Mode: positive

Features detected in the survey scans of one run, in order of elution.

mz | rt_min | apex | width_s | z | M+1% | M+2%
263.154 | 2.16 | 9.8e3 | 3 | - | - | -
223.109 | 2.16 | 9.0e3 | 3 | - | - | -
544.747 | 2.16 | 7.2e3 | 3 | - | - | -
311.169 | 2.16 | 5.4e3 | 3 | - | - | -
391.227 | 2.16 | 4.9e3 | 3 | - | - | -
173.127 | 2.16 | 4.8e3 | 3 | - | - | -
544.997 | 2.17 | 7.8e3 | 3 | 2 | 36 | -
416.286 | 2.17 | 6.4e3 | 2 | - | - | -
322.687 | 2.17 | 6.1e3 | 2 | 2 | 47 | -
453.195 | 2.17 | 2.6e4 | 2 | 1 | 16 | -
267.169 | 2.17 | 1.5e4 | 2 | - | - | -
331.690 | 2.17 | 6.4e3 | 2 | 2 | 47 | -
382.193 | 2.18 | 2.0e4 | 2 | 2 | 39 | -
533.325 | 2.18 | 1.4e4 | 2 | - | - | -
333.210 | 2.18 | 8.5e3 | 3 | - | - | -
286.141 | 2.18 | 5.0e3 | 2 | - | - | -
506.461 | 2.18 | 4.9e3 | 2 | - | - | -
390.203 | 2.18 | 2.2e4 | 2 | 3 | 57 | -
369.715 | 2.18 | 1.6e4 | 2 | - | - | -
384.200 | 2.18 | 1.2e4 | 2 | 2 | 38 | -
261.143 | 2.18 | 9.3e3 | 3 | - | - | -
584.800 | 2.18 | 8.7e3 | 2 | 2 | 58 | -
401.166 | 2.18 | 7.8e3 | 2 | 2 | 36 | -
489.266 | 2.18 | 6.2e3 | 2 | - | - | -
376.894 | 2.18 | 5.1e3 | 2 | 3 | 65 | -
389.693 | 2.18 | 5.0e3 | 3 | - | - | -
430.727 | 2.19 | 1.6e4 | 2 | 2 | 44 | -
370.229 | 2.19 | 1.2e4 | 2 | 2 | 44 | -
628.317 | 2.19 | 1.1e4 | 2 | 2 | 65 | -
431.864 | 2.19 | 5.0e3 | 2 | - | - | -
302.414 | 2.19 | 2.6e4 | 2 | - | - | -
421.532 | 2.19 | 2.5e4 | 2 | 3 | 63 | -
490.784 | 2.19 | 2.3e4 | 2 | 2 | 45 | -
302.663 | 2.19 | 1.8e4 | 2 | - | - | -
306.916 | 2.19 | 1.6e4 | 3 | 2 | 24 | -
631.794 | 2.19 | 1.6e4 | 2 | 2 | 59 | -
316.401 | 2.19 | 1.0e4 | 2 | 2 | 25 | -
307.165 | 2.19 | 9.7e3 | 2 | - | - | -
311.178 | 2.19 | 7.5e3 | 2 | 3 | 42 | -
623.804 | 2.19 | 7.1e3 | 2 | 2 | 78 | -
301.186 | 2.19 | 7.1e3 | 3 | 3 | 42 | -
434.182 | 2.19 | 6.1e3 | 2 | 3 | 63 | -
538.289 | 2.19 | 5.6e3 | 2 | 2 | 65 | -
316.651 | 2.19 | 5.5e3 | 3 | - | - | -
650.764 | 2.19 | 5.3e3 | 2 | 2 | 78 | -
583.867 | 2.20 | 2.0e4 | 3 | - | - | -
584.073 | 2.20 | 1.8e4 | 2 | - | - | -
466.265 | 2.20 | 1.5e4 | 2 | 2 | 40 | -
583.668 | 2.20 | 1.4e4 | 3 | 1 | 20 | -
436.230 | 2.20 | 1.2e4 | 3 | 2 | 46 | -
375.196 | 2.20 | 1.0e4 | 2 | 2 | 32 | -
486.557 | 2.20 | 6.9e3 | 3 | 3 | 133 | -
584.470 | 2.20 | 6.2e3 | 2 | - | - | -
729.328 | 2.20 | 6.1e3 | 2 | 2 | 143 | -
543.622 | 2.20 | 5.9e3 | 3 | 3 | 77 | -
207.110 | 2.20 | 5.8e3 | 2 | - | - | -
305.176 | 2.20 | 5.4e3 | 3 | 3 | 46 | -
433.229 | 2.20 | 4.7e3 | 3 | - | - | -
584.271 | 2.20 | 1.2e4 | 3 | - | - | -
486.726 | 2.20 | 1.1e4 | 3 | 3 | 61 | -
729.582 | 2.20 | 9.4e3 | 3 | 2 | 55 | -
383.218 | 2.20 | 8.9e3 | 2 | - | - | -
384.556 | 2.20 | 8.4e3 | 2 | 3 | 74 | -
571.271 | 2.20 | 7.1e3 | 2 | - | - | -
231.169 | 2.20 | 6.3e3 | 2 | - | - | -
505.005 | 2.20 | 5.7e3 | 2 | - | - | -
504.756 | 2.20 | 5.6e3 | 2 | - | - | -
614.294 | 2.21 | 7.4e3 | 2 | - | - | -
302.920 | 2.21 | 6.4e3 | 3 | - | - | -
374.199 | 2.21 | 6.2e3 | 2 | - | - | -
416.206 | 2.21 | 5.1e3 | 3 | 3 | 72 | -
315.632 | 2.21 | 1.5e4 | 2 | - | - | -
506.233 | 2.21 | 5.3e3 | 3 | - | - | -
287.655 | 2.21 | 5.1e3 | 2 | - | - | -
386.704 | 2.22 | 1.4e4 | 2 | 2 | 50 | -
345.188 | 2.22 | 9.0e3 | 2 | 3 | 61 | -
604.826 | 2.22 | 8.4e3 | 2 | 2 | 69 | -
288.154 | 2.22 | 5.9e3 | 2 | - | - | -
517.273 | 2.22 | 2.2e4 | 2 | 2 | 46 | -
482.758 | 2.22 | 1.1e4 | 2 | 2 | 50 | -
384.183 | 2.22 | 6.1e3 | 2 | 2 | 44 | -
528.263 | 2.22 | 5.3e3 | 3 | - | - | -
460.239 | 2.22 | 4.8e3 | 2 | - | - | -
513.544 | 2.23 | 5.9e3 | 2 | 2 | 59 | -
527.752 | 2.23 | 5.7e3 | 2 | - | - | -
513.798 | 2.23 | 5.5e3 | 2 | 2 | 47 | -
142.976 | 2.23 | 1.1e4 | 24 | - | - | -
443.239 | 2.23 | 8.2e3 | 2 | - | - | -
729.409 | 2.23 | 7.6e3 | 2 | 1 | 32 | -
409.715 | 2.23 | 5.8e3 | 3 | - | - | -
435.902 | 2.23 | 5.6e3 | 2 | - | - | -
272.933 | 2.23 | 5.0e3 | 12 | - | - | -
585.289 | 2.24 | 1.2e4 | 4 | - | - | -
345.705 | 2.24 | 1.2e4 | 2 | - | - | -
546.286 | 2.24 | 1.1e4 | 3 | 1 | 27 | -
302.686 | 2.24 | 1.1e4 | 2 | - | - | -
264.644 | 2.24 | 7.6e3 | 2 | - | - | -
303.194 | 2.24 | 6.9e3 | 3 | - | - | -
372.214 | 2.24 | 8.0e3 | 2 | 2 | 51 | -
540.606 | 2.24 | 7.7e3 | 3 | 3 | 83 | -
599.248 | 2.24 | 7.6e3 | 2 | - | - | -
455.222 | 2.24 | 6.1e3 | 1 | 2 | 43 | -
312.122 | 2.24 | 5.4e3 | 4 | 2 | 37 | -
485.359 | 2.24 | 5.4e3 | 2 | - | - | -
372.467 | 2.24 | 5.3e3 | 2 | - | - | -
424.700 | 2.25 | 2.3e4 | 2 | 2 | 40 | -
621.761 | 2.25 | 1.9e4 | 2 | 2 | 61 | -
438.721 | 2.25 | 1.5e4 | 2 | 1 | 17 | -
610.768 | 2.25 | 1.3e4 | 2 | 2 | 60 | -
588.787 | 2.25 | 1.0e4 | 2 | 2 | 62 | -
392.203 | 2.25 | 8.3e3 | 2 | - | - | -
599.773 | 2.25 | 7.0e3 | 2 | 2 | 81 | -
239.969 | 2.25 | 5.5e3 | 3 | - | - | -
457.693 | 2.25 | 4.9e3 | 2 | - | - | -
433.230 | 2.25 | 4.9e3 | 3 | - | - | -
426.711 | 2.26 | 5.2e3 | 2 | 2 | 62 | -
391.227 | 2.26 | 1.8e4 | 2 | 3 | 49 | -
444.704 | 2.26 | 1.3e4 | 2 | 2 | 40 | -
645.391 | 2.26 | 4.8e3 | 2 | - | - | -
296.806 | 2.27 | 1.1e4 | 2 | - | - | -
369.198 | 2.27 | 5.6e3 | 1 | - | - | -
284.154 | 2.27 | 7.3e3 | 2 | - | - | -
436.218 | 2.27 | 6.4e3 | 3 | - | - | -
239.966 | 2.27 | 5.9e3 | 9 | - | - | -
323.201 | 2.27 | 5.8e3 | 3 | 2 | 41 | -
325.189 | 2.27 | 5.7e3 | 3 | 3 | 49 | -
520.270 | 2.27 | 5.2e3 | 3 | 2 | 62 | -
458.191 | 2.28 | 8.6e3 | 3 | - | - | -
309.696 | 2.28 | 8.4e3 | 2 | 2 | 30 | -
253.118 | 2.28 | 1.7e4 | 2 | - | - | -
400.227 | 2.28 | 1.6e4 | 3 | - | - | -
139.018 | 2.28 | 1.1e4 | 85 | - | - | -
457.742 | 2.28 | 9.6e3 | 2 | - | - | -
457.990 | 2.28 | 9.1e3 | 2 | - | - | -
609.987 | 2.28 | 5.9e3 | 2 | 3 | 94 | -
560.772 | 2.29 | 1.3e4 | 3 | 2 | 54 | -
255.945 | 2.29 | 1.2e4 | 18 | - | - | -
308.529 | 2.29 | 1.0e4 | 2 | 3 | 46 | -
387.294 | 2.29 | 9.5e3 | 2 | - | - | -
580.287 | 2.29 | 7.1e3 | 3 | - | - | -
361.209 | 2.29 | 6.4e3 | 3 | - | - | -
571.763 | 2.29 | 6.4e3 | 2 | - | - | -
383.560 | 2.29 | 6.2e3 | 3 | 3 | 71 | -
500.922 | 2.29 | 1.5e4 | 3 | 3 | 89 | -
426.479 | 2.29 | 1.0e4 | 2 | - | - | -
435.216 | 2.29 | 8.9e3 | 2 | 2 | 39 | -
582.753 | 2.29 | 8.3e3 | 2 | 2 | 54 | -
579.946 | 2.29 | 8.0e3 | 2 | - | - | -
435.465 | 2.29 | 7.6e3 | 2 | - | - | -
850.439 | 2.29 | 7.5e3 | 3 | 2 | 80 | -
371.213 | 2.29 | 5.9e3 | 2 | - | - | -
338.204 | 2.29 | 4.8e3 | 2 | - | - | -
503.619 | 2.30 | 1.6e4 | 2 | 3 | 77 | -
377.968 | 2.30 | 1.1e4 | 2 | - | - | -
378.218 | 2.30 | 8.7e3 | 2 | - | - | -
672.316 | 2.30 | 8.2e3 | 3 | 1 | 37 | -
582.760 | 2.30 | 7.3e3 | 3 | 2 | 62 | -
365.743 | 2.30 | 7.2e3 | 2 | - | - | -
370.960 | 2.30 | 5.5e3 | 2 | - | - | -
355.637 | 2.30 | 4.8e3 | 3 | - | - | -
324.674 | 2.30 | 9.1e3 | 3 | - | - | -
532.728 | 2.30 | 9.0e3 | 2 | 2 | 50 | -
415.150 | 2.30 | 8.0e3 | 2 | - | - | -
382.207 | 2.30 | 5.7e3 | 3 | 2 | 41 | -
544.060 | 2.30 | 5.6e3 | 2 | - | - | -
799.915 | 2.30 | 5.4e3 | 3 | 2 | 85 | -
546.263 | 2.30 | 5.4e3 | 2 | - | - | -
439.224 | 2.31 | 2.8e4 | 2 | 2 | 57 | -
533.616 | 2.31 | 2.3e4 | 3 | 3 | 77 | -
136.061 | 2.31 | 9.8e3 | 5 | - | - | -
441.232 | 2.31 | 9.1e3 | 3 | - | - | -
330.200 | 2.31 | 8.7e3 | 3 | - | - | -
231.169 | 2.31 | 7.2e3 | 3 | - | - | -
570.807 | 2.31 | 5.9e3 | 2 | 2 | 87 | -
184.003 | 2.31 | 5.9e3 | 50 | - | - | -
358.703 | 2.31 | 5.5e3 | 2 | - | - | -
361.888 | 2.31 | 1.6e4 | 2 | 3 | 57 | -
207.071 | 2.31 | 7.5e3 | 2 | - | - | -
542.330 | 2.31 | 6.5e3 | 3 | 2 | 58 | -
571.058 | 2.31 | 5.8e3 | 3 | 2 | 37 | -
543.805 | 2.31 | 5.4e3 | 2 | - | - | -
169.045 | 2.31 | 5.2e3 | 34 | - | - | -
410.201 | 2.31 | 5.1e3 | 2 | - | - | -
397.168 | 2.31 | 4.9e3 | 3 | - | - | -
409.210 | 2.32 | 1.3e4 | 2 | 3 | 72 | -
551.560 | 2.32 | 1.3e4 | 2 | - | - | -
551.306 | 2.32 | 9.3e3 | 2 | 2 | 80 | -
613.309 | 2.32 | 8.1e3 | 2 | 2 | 54 | -
734.741 | 2.32 | 7.4e3 | 2 | 3 | 119 | -
404.199 | 2.32 | 7.2e3 | 2 | - | - | -
393.233 | 2.32 | 7.0e3 | 2 | 2 | 48 | -
403.857 | 2.32 | 7.0e3 | 2 | - | - | -
394.228 | 2.32 | 5.7e3 | 2 | - | - | -
482.239 | 2.32 | 4.8e3 | 2 | 2 | 59 | -
494.260 | 2.32 | 1.4e4 | 2 | 1 | 23 | -
334.140 | 2.32 | 1.1e4 | 2 | - | - | -
491.708 | 2.32 | 6.3e3 | 2 | - | - | -
743.353 | 2.32 | 5.4e3 | 3 | - | - | -
346.220 | 2.33 | 1.0e4 | 2 | - | - | -
681.314 | 2.33 | 8.1e3 | 3 | 1 | 31 | -
